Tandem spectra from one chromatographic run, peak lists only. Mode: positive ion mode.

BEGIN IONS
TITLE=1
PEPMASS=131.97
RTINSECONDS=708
80.946 2
80.993 3
86.097 3
88.005 16
89.002 7
90.904 31
90.948 19
97.010 4
98.008 3
99.004 7
103.956 2
104.009 2
113.964 100
115.964 5
121.966 9
122.019 19
END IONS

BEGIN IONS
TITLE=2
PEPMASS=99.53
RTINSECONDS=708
84.946 3
87.005 12
88.005 100
90.948 2
97.010 39
END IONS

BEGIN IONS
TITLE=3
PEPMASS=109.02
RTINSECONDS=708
81.070 2
86.007 100
88.953 2
95.012 8
END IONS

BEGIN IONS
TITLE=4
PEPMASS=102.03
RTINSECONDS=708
81.996 3
83.930 11
84.053 2
88.024 99
90.001 100
91.001 39
97.008 26
99.006 28
100.006 15
END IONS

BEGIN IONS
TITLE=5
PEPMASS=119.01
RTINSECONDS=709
83.930 5
84.938 2
85.007 100
85.946 7
90.948 2
91.055 78
94.013 7
95.944 6
97.016 3
113.964 10
END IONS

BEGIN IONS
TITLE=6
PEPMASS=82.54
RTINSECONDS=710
80.035 100
82.538 20
END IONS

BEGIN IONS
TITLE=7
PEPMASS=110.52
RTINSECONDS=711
87.005 100
88.005 14
90.948 4
96.010 4
97.010 4
END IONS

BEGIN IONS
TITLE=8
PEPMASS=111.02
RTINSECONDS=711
87.005 24
88.005 100
97.010 39
END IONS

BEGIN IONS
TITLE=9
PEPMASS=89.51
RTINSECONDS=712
87.005 100
87.506 3
END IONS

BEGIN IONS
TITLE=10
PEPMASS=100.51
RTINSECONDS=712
83.050 3
83.086 3
86.942 3
88.005 2
89.002 100
98.008 41
END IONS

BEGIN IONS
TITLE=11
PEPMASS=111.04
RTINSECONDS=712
87.005 17
88.005 100
97.010 28
END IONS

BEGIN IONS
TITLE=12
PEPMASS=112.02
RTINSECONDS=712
88.005 5
88.953 34
89.002 100
98.008 36
END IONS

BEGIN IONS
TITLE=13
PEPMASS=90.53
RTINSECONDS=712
84.946 12
87.005 15
88.005 100
END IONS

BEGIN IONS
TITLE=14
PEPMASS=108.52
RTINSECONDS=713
81.070 5
85.007 18
85.946 3
86.007 100
88.005 15
88.953 3
95.012 5
97.010 4
END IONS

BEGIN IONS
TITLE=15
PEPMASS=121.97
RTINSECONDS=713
80.946 100
98.956 25
116.966 99
END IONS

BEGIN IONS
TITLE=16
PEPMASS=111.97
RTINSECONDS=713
88.005 6
88.953 51
89.002 100
98.008 37
106.963 3
111.969 40
END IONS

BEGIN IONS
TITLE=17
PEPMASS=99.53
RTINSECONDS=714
80.946 3
81.070 3
84.946 3
87.005 12
88.005 100
90.948 3
97.010 37
END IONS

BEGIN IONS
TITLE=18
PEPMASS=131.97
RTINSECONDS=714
80.946 4
80.993 3
86.097 3
88.005 11
89.002 4
90.904 47
90.948 31
97.010 5
99.004 10
104.009 2
108.914 3
113.964 100
115.964 4
116.966 4
121.966 8
122.019 28
END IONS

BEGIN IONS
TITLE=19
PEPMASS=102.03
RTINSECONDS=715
84.053 7
88.024 62
90.001 92
91.001 36
97.008 100
99.007 27
100.006 15
END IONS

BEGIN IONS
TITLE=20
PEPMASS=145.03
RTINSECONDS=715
84.960 2
97.008 4
103.956 15
104.009 4
121.966 100
122.019 78
END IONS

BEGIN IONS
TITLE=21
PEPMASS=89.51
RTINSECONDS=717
87.005 100
87.506 3
END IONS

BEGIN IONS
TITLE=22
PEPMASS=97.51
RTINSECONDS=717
86.007 100
88.953 8
90.948 10
95.012 6
END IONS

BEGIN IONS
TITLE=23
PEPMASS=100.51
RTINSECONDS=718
82.942 3
83.050 6
83.086 4
88.005 3
89.002 100
98.008 29
END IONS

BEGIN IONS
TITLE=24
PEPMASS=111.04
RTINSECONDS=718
87.005 15
88.005 100
97.010 35
END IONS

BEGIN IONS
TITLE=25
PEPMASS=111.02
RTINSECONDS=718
87.005 19
88.005 100
97.010 31
END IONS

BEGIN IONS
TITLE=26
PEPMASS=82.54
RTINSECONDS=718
80.035 100
END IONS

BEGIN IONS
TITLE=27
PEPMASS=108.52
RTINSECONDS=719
81.070 10
85.007 18
86.007 100
88.005 18
88.953 5
95.012 7
97.010 7
END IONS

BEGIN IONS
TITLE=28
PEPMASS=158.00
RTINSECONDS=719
88.953 4
97.008 27
102.092 5
106.992 91
111.969 33
113.964 6
125.003 100
129.979 6
139.963 6
158.004 5
END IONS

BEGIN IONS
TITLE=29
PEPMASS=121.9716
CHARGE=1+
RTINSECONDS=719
80.946 94
98.956 24
116.966 100
END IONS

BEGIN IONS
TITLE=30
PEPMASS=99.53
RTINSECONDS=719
80.946 7
81.070 5
84.946 3
87.005 12
88.005 100
90.948 3
97.010 42
END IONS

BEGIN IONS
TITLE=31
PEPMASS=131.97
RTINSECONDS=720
80.946 3
80.993 3
86.097 5
88.005 13
89.002 4
90.904 47
90.948 35
97.010 4
99.004 10
104.009 2
108.914 3
108.959 3
113.964 100
115.964 4
116.966 3
121.966 5
122.019 24
END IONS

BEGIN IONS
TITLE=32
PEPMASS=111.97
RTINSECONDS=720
88.005 7
88.953 61
89.002 100
97.010 3
98.008 29
102.022 2
106.963 4
111.969 38
END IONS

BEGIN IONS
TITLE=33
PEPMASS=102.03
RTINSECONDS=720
84.053 100
97.008 18
END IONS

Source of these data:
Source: Streptomyces albus
Acquired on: Q Exactive
Preparation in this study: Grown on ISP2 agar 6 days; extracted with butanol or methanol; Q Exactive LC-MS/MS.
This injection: medium: ISP2 agar; time: 6 days; strain: J1074
Title: Streptomyces albus J1074
